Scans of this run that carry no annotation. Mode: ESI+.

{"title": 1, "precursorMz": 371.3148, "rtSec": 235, "MZ": [59.0621, 71.0883, 101.0592, 111.0453, 129.0532, 147.0637, 241.1742, 259.1931, 354.3498, 371.3188], "RelativeIntensity": [21, 6, 6, 19, 40, 16, 16, 13, 11, 100]}

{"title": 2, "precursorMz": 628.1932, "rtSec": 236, "MZ": [223.0627, 266.9995, 281.0500, 297.0824, 341.0168, 355.0693, 371.1011, 429.0944, 445.1226, 628.1943], "RelativeIntensity": [23, 19, 19, 9, 15, 71, 100, 18, 31, 80]}

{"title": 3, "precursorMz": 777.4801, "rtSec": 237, "MZ": [179.1060, 219.1727, 524.2902, 592.2730, 648.2993, 648.3384, 662.6149, 686.3725, 704.3701, 777.4848], "RelativeIntensity": [5, 37, 13, 11, 10, 22, 8, 8, 7, 100]}

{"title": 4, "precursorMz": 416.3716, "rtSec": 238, "MZ": [111.0457, 119.0859, 129.0556, 311.2949, 380.3550, 381.3320, 399.2300, 399.3248, 399.3499, 416.3694], "RelativeIntensity": [14, 16, 26, 19, 16, 72, 14, 22, 85, 100]}

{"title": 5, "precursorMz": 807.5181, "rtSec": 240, "MZ": [184.0726, 219.1712, 415.2723, 416.2641, 611.8205, 634.5673, 692.6858, 748.3729, 789.5379, 807.5107], "RelativeIntensity": [9, 11, 10, 6, 5, 5, 5, 12, 4, 100]}

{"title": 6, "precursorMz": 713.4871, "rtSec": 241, "MZ": [163.1122, 219.1741, 301.1423, 416.1476, 435.3510, 472.1870, 472.2182, 528.2708, 584.3235, 713.4866], "RelativeIntensity": [5, 21, 2, 3, 2, 1, 10, 29, 3, 100]}

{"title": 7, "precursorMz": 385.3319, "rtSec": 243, "MZ": [59.0602, 59.0670, 129.1005, 133.1034, 325.3058, 337.3106, 344.3486, 367.3473, 368.3525, 368.3764], "RelativeIntensity": [33, 33, 57, 33, 91, 26, 100, 55, 76, 62]}

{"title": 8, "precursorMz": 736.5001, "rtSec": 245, "MZ": [59.0668, 346.1661, 413.2637, 551.4717, 577.5251, 676.3453, 718.4278, 718.4505, 719.4477, 736.4968], "RelativeIntensity": [1, 2, 16, 16, 1, 1, 2, 2, 3, 100]}

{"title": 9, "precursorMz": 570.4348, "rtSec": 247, "MZ": [133.0629, 177.0920, 371.2022, 371.2305, 413.2748, 414.2666, 428.9684, 493.3848, 503.4429, 570.4421], "RelativeIntensity": [3, 44, 10, 6, 3, 3, 3, 5, 3, 100]}

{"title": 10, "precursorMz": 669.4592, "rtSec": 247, "MZ": [59.0630, 119.0839, 219.1741, 237.1648, 238.1624, 279.0845, 413.2660, 596.3636, 609.3495, 652.3707], "RelativeIntensity": [41, 13, 100, 18, 21, 16, 27, 16, 19, 53]}

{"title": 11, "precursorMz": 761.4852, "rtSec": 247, "MZ": [179.1061, 219.1740, 688.3935, 744.4564, 761.4843], "RelativeIntensity": [4, 87, 4, 11, 100]}

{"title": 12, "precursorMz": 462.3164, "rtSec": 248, "MZ": [59.0604, 71.0617, 277.1249, 333.1966, 341.0319, 389.2439, 429.1119, 445.1424, 445.3822, 462.3106], "RelativeIntensity": [23, 26, 100, 11, 48, 12, 13, 19, 26, 63]}

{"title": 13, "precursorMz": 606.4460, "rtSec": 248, "MZ": [125.0029, 184.0755], "RelativeIntensity": [19, 100]}

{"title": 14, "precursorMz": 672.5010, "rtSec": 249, "MZ": [177.0892, 302.1487, 393.2968, 394.3001, 459.2624, 637.4384, 654.4216, 655.3932, 655.4986, 672.5037], "RelativeIntensity": [22, 3, 12, 19, 7, 3, 2, 3, 3, 100]}

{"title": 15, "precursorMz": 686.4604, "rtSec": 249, "MZ": [149.0232, 167.0346, 205.0824, 279.1602, 391.2843, 686.4639], "RelativeIntensity": [27, 7, 6, 33, 100, 15]}

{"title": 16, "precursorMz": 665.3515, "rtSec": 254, "MZ": [119.0864, 133.0639, 237.1637, 279.1208, 411.1823, 429.1897, 441.1961, 531.2786, 545.2468, 665.3470], "RelativeIntensity": [13, 8, 20, 6, 11, 5, 4, 4, 4, 100]}

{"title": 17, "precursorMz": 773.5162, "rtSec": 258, "MZ": [301.1528, 383.1666, 413.2651, 415.2769, 495.2720, 713.2113, 713.2886, 729.2707, 756.5657, 773.5223], "RelativeIntensity": [3, 2, 10, 3, 5, 2, 3, 3, 4, 100]}

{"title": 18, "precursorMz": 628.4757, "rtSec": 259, "MZ": [119.0824, 133.0648, 177.0907, 238.1446, 414.2652, 415.2287, 439.3436, 453.3513, 569.3636, 611.4315], "RelativeIntensity": [10, 7, 94, 8, 6, 27, 6, 10, 63, 100]}

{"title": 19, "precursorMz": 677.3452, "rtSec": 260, "MZ": [59.0629, 156.0250, 285.3307, 286.3353, 399.2795, 579.5284, 617.1792, 617.2028, 617.2283, 677.3375], "RelativeIntensity": [4, 1, 3, 1, 1, 1, 1, 2, 1, 100]}

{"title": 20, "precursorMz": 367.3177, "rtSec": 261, "MZ": [88.1131, 89.1163, 280.1031, 322.3167, 349.3478, 367.3181], "RelativeIntensity": [49, 21, 3, 7, 2, 100]}

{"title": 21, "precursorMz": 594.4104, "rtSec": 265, "MZ": [119.0833, 133.0627, 184.0727, 360.3318, 457.0130, 457.2821, 487.0753, 577.3936, 577.4580, 594.4119], "RelativeIntensity": [25, 7, 12, 7, 10, 7, 9, 100, 8, 79]}

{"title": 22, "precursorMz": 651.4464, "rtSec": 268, "MZ": [198.0881, 219.1743, 312.3259, 313.3277, 314.3359, 338.3415, 339.3468, 416.2550, 634.4156, 651.4494], "RelativeIntensity": [36, 31, 7, 11, 10, 6, 8, 50, 13, 100]}

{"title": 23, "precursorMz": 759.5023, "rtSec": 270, "MZ": [177.1270, 184.0716, 219.1742, 338.3362, 405.3001, 421.3442, 422.2919, 605.5319, 701.4278, 742.4550], "RelativeIntensity": [13, 10, 100, 23, 11, 11, 13, 20, 15, 24]}

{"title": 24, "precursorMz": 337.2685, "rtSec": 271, "MZ": [59.0626, 240.2243, 254.0645, 279.0916, 303.3008, 321.3335, 337.2692], "RelativeIntensity": [100, 4, 5, 9, 14, 7, 12]}

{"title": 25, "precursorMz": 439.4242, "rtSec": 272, "MZ": [60.0462, 101.1063, 102.0914, 102.1290, 338.3418, 398.2922, 421.3497], "RelativeIntensity": [9, 5, 100, 38, 35, 15, 6]}

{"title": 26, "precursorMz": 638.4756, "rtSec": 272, "MZ": [301.1414, 621.3109, 638.4780], "RelativeIntensity": [36, 100, 6]}

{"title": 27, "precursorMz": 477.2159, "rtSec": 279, "MZ": [215.1418, 223.0522, 271.2050, 279.1154, 305.0317, 335.1756, 361.0959, 417.1586, 477.2113], "RelativeIntensity": [8, 12, 13, 24, 11, 50, 31, 100, 7]}

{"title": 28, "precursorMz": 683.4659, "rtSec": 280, "MZ": [510.1892, 511.1917, 566.2550, 567.2552, 622.3123, 623.3179, 683.4618], "RelativeIntensity": [16, 21, 8, 21, 19, 100, 7]}

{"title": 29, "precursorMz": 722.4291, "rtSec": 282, "MZ": [102.1295, 509.1850, 565.2457, 621.3098, 722.4222], "RelativeIntensity": [20, 8, 6, 100, 71]}

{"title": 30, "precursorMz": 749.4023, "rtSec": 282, "MZ": [87.0557, 129.1022, 509.1730, 621.3140, 643.2993, 708.2322, 749.4052], "RelativeIntensity": [12, 51, 3, 6, 5, 3, 100]}

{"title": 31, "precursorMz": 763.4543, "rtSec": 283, "MZ": [143.1196, 143.1547, 184.0740, 621.2978, 621.3203, 643.2941, 703.3016, 721.2923, 722.2621, 763.4464], "RelativeIntensity": [40, 96, 5, 6, 8, 19, 76, 6, 7, 100]}

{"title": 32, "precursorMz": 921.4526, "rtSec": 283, "MZ": [301.1413, 643.2932, 921.4470], "RelativeIntensity": [14, 100, 54]}

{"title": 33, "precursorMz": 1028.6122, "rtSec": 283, "MZ": [509.1852, 565.2485, 621.3121, 638.3354, 1028.6207], "RelativeIntensity": [5, 7, 100, 41, 15]}

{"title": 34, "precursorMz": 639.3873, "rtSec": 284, "MZ": [279.1147, 335.1776, 336.1812, 454.1264, 509.1848, 510.1883, 565.2484, 566.2504, 621.3110, 622.3132], "RelativeIntensity": [9, 11, 14, 13, 22, 31, 15, 43, 13, 100]}

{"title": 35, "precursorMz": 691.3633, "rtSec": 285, "MZ": [69.0479, 71.0623, 184.0742, 576.5181, 621.3010, 631.2678, 640.7950, 689.1382, 691.3595], "RelativeIntensity": [1, 15, 6, 2, 2, 1, 2, 1, 100]}

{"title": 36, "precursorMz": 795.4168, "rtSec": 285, "MZ": [175.1192, 337.2734, 361.2701, 735.2626, 795.4236], "RelativeIntensity": [100, 10, 10, 10, 52]}

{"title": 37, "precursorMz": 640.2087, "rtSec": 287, "MZ": [454.1262, 455.1277, 510.1881, 511.1916, 566.2513, 567.2537, 622.3123, 623.3152], "RelativeIntensity": [4, 5, 14, 21, 8, 22, 13, 100]}

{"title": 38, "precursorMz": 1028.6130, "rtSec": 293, "MZ": [391.2851, 509.1865, 565.2518, 621.3102, 638.3369, 1028.6196], "RelativeIntensity": [6, 5, 8, 100, 33, 13]}

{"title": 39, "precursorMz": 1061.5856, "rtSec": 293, "MZ": [441.2981, 643.2909, 1061.5988], "RelativeIntensity": [40, 75, 100]}

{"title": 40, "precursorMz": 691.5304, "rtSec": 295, "MZ": [71.0626, 184.0734, 301.1407, 413.2649, 691.5378], "RelativeIntensity": [12, 16, 27, 100, 57]}

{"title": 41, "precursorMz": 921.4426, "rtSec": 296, "MZ": [301.1396, 643.2907, 921.4435], "RelativeIntensity": [28, 100, 72]}

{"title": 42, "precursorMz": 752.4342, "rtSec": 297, "MZ": [132.1126, 132.1379, 184.0729, 752.4429], "RelativeIntensity": [2, 44, 3, 100]}

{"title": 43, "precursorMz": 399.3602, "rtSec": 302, "MZ": [59.0621, 133.0646, 255.1963, 256.9613, 299.1649, 338.9663, 354.3708, 381.3615, 382.3848, 399.3570], "RelativeIntensity": [17, 14, 13, 17, 33, 34, 100, 14, 17, 54]}

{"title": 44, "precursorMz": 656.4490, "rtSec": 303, "MZ": [119.0859, 266.1625, 383.2446, 467.3686, 591.3550, 639.3239, 639.4293, 656.4517], "RelativeIntensity": [19, 5, 12, 9, 7, 8, 100, 73]}

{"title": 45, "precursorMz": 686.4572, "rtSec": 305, "MZ": [149.0230, 167.0354, 205.0859, 261.1437, 279.1610, 391.2839, 644.2949, 645.2974, 669.4550], "RelativeIntensity": [33, 12, 9, 5, 38, 100, 8, 38, 4]}

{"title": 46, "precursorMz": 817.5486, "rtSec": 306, "MZ": [163.1112, 219.1740, 470.2252, 526.2835, 576.2707, 632.3301, 688.3953, 744.4582, 800.5381, 817.5446], "RelativeIntensity": [6, 13, 6, 4, 17, 32, 68, 22, 4, 100]}

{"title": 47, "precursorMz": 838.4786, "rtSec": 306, "MZ": [339.2897, 385.2741, 803.5063, 803.5395, 821.5355, 838.4691], "RelativeIntensity": [100, 75, 7, 4, 45, 16]}

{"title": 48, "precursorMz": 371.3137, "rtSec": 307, "MZ": [59.0620, 101.0582, 129.0551, 147.0684, 259.1825, 285.2777, 353.2550, 353.3318, 354.3661, 371.3114], "RelativeIntensity": [46, 15, 51, 12, 24, 11, 8, 86, 28, 100]}

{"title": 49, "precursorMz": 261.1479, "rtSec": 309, "MZ": [54.9847, 98.9771, 98.9889, 99.9800, 141.0084, 159.0307, 159.9984, 160.0418, 178.0644, 202.0844], "RelativeIntensity": [8, 62, 15, 30, 72, 100, 19, 14, 10, 11]}

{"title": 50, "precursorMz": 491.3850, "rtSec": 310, "MZ": [59.0632, 100.1139, 101.1084, 101.1151, 357.2991, 357.3180, 474.3134, 491.3852], "RelativeIntensity": [23, 2, 2, 3, 6, 1, 1, 100]}

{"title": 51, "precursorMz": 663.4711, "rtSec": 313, "MZ": [301.1426, 327.0880, 439.2031, 495.2575, 495.2779, 551.3343, 605.4332, 607.3874, 607.4178, 645.5338], "RelativeIntensity": [13, 16, 68, 20, 49, 79, 13, 100, 16, 18]}

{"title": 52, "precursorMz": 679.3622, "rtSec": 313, "MZ": [59.0626, 184.0723, 185.0770, 679.3647], "RelativeIntensity": [5, 18, 3, 100]}

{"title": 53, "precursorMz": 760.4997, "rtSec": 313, "MZ": [184.0733, 575.5060, 619.4603, 700.4915], "RelativeIntensity": [31, 100, 4, 5]}

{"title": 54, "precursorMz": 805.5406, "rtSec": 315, "MZ": [413.2566, 414.2701, 415.2750, 540.4665, 664.4687, 723.5419, 723.5786, 725.5330, 747.5486, 805.5397], "RelativeIntensity": [5, 13, 8, 3, 6, 26, 4, 7, 5, 100]}

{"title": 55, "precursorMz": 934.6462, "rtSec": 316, "MZ": [471.2368, 527.3010, 581.2382, 637.2999, 675.3552, 693.3624, 731.4158, 749.4232, 805.4886, 934.6401], "RelativeIntensity": [5, 9, 5, 9, 5, 12, 8, 22, 7, 100]}

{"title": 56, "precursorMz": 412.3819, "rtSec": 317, "MZ": [156.1378, 230.2467, 230.2638, 297.2763, 297.2899, 324.3168, 377.3875, 395.3714, 395.3897, 412.3826], "RelativeIntensity": [4, 14, 2, 11, 3, 3, 3, 2, 10, 100]}

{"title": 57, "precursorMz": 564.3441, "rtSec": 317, "MZ": [203.1437, 217.1684, 219.1741, 260.1614, 346.1787, 413.3218, 413.3382, 547.4357, 564.3431], "RelativeIntensity": [5, 5, 61, 30, 49, 5, 7, 5, 100]}

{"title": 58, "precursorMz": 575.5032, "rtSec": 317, "MZ": [149.0221, 150.0274, 205.0834, 205.0977, 206.0879, 279.1609, 280.1514, 280.1641, 413.2658, 575.5009], "RelativeIntensity": [5, 2, 2, 2, 4, 11, 3, 10, 2, 100]}

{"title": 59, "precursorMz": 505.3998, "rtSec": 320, "MZ": [59.0620, 149.0284, 432.2603, 445.1971, 487.4568, 505.4005], "RelativeIntensity": [14, 6, 7, 3, 5, 100]}

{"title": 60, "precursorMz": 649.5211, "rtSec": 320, "MZ": [119.0841, 133.0647, 235.1010, 464.3583, 498.3597, 614.4203, 632.3310, 632.4349, 632.4871], "RelativeIntensity": [18, 7, 5, 8, 10, 10, 8, 100, 6]}

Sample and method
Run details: run type: pooled QC
Title: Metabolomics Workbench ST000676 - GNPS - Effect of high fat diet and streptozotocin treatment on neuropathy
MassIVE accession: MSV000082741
